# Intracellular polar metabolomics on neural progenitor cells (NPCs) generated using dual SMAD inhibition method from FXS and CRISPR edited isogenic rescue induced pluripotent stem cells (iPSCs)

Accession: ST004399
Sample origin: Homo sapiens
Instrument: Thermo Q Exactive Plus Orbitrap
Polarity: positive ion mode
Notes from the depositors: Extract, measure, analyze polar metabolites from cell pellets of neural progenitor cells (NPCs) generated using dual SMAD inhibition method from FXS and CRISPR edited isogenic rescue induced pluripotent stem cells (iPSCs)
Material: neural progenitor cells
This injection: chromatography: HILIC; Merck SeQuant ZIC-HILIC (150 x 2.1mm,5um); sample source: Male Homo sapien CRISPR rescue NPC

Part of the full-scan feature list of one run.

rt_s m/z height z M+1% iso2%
402 248.233 8.0e4 - - -
403 140.068 4.3e5 - - -
403 327.158 2.8e5 - - -
403 283.132 2.5e5 - - -
403 126.091 2.5e5 - - -
403 368.166 1.9e5 - - -
403 142.086 1.7e5 - - -
403 225.144 1.6e5 - - -
403 124.076 1.5e5 - - -
403 247.106 1.4e5 - - -
403 189.159 1.4e5 - - -
403 168.113 1.3e5 - - -
403 150.102 1.2e5 - - -
403 297.079 1.1e5 - - -
403 150.091 1.0e5 - - -
403 278.247 9.2e4 - - -
403 224.139 7.6e4 - - -
403 83.050 7.3e4 - - -
403 178.097 6.9e4 - - -
404 198.112 3.0e5 - - -
404 225.131 2.7e5 - - -
404 280.186 1.4e5 - - -
404 215.139 1.1e5 - - -
404 89.072 7.3e4 - - -
404 147.149 6.3e4 - - -
404 238.175 6.2e4 - - -
406 116.031 4.9e5 - - -
406 210.196 3.2e5 - - -
406 98.060 2.9e5 - - -
406 216.084 1.4e5 - - -
406 282.202 7.7e4 - - -
407 91.055 5.5e5 - - -
407 226.045 4.1e5 - - -
407 128.118 3.6e5 - - -
407 153.138 2.5e5 - - -
407 95.049 2.5e5 - - -
407 216.123 2.2e5 - - -
407 230.150 2.1e5 - - -
407 111.044 2.0e5 - - -
407 179.118 2.0e5 - - -
407 178.133 1.9e5 - - -
407 199.107 1.7e5 - - -
407 246.112 1.5e5 - - -
407 70.064 1.4e5 - - -
407 162.091 1.4e5 - - -
407 71.063 1.4e5 - - -
407 138.091 1.3e5 - - -
407 220.093 1.3e5 - - -
407 344.227 1.2e5 - - -
407 94.065 1.1e5 - - -
407 190.122 1.1e5 - - -
407 171.109 9.9e4 - - -
407 132.065 9.3e4 - - -
407 112.076 8.2e4 - - -
407 321.130 7.8e4 - - -
407 190.126 7.7e4 - - -
407 209.149 7.5e4 - - -
407 91.095 7.2e4 - - -
409 211.105 3.2e5 - - -
409 206.102 1.8e5 - - -
409 166.134 1.6e5 - - -
409 179.154 1.4e5 - - -
409 214.099 1.4e5 - - -
409 445.164 1.3e5 - - -
409 143.118 1.2e5 - - -
409 168.149 1.2e5 - - -
409 264.191 1.0e5 - - -
409 168.102 1.0e5 - - -
409 170.092 1.0e5 - - -
409 130.105 9.2e4 - - -
409 363.089 8.8e4 - - -
409 239.248 8.7e4 - - -
409 112.039 8.5e4 - - -
409 82.066 8.1e4 - - -
409 156.102 7.9e4 - - -
409 96.064 7.2e4 - - -
409 186.160 6.7e4 - - -
410 142.097 2.9e5 - - -
410 212.139 2.6e5 - - -
410 223.165 2.1e5 - - -
410 288.202 2.0e5 - - -
410 268.186 1.5e5 - - -
410 169.133 1.2e5 - - -
410 239.160 1.1e5 - - -
410 167.093 9.6e4 - - -
410 138.066 9.4e4 - - -
412 146.165 2.6e5 - - -
412 417.270 2.2e5 - - -
412 142.134 1.6e5 - - -
412 193.154 1.3e5 - - -
412 228.101 9.3e4 - - -
413 182.129 2.0e5 - - -
413 121.065 1.7e5 - - -
413 200.184 1.3e5 - - -
413 137.107 1.1e5 - - -
413 164.107 5.0e4 - - -
414 279.093 1.1e5 - - -
414 209.139 1.0e5 - - -
414 142.050 9.4e4 - - -
414 160.097 9.2e4 - - -
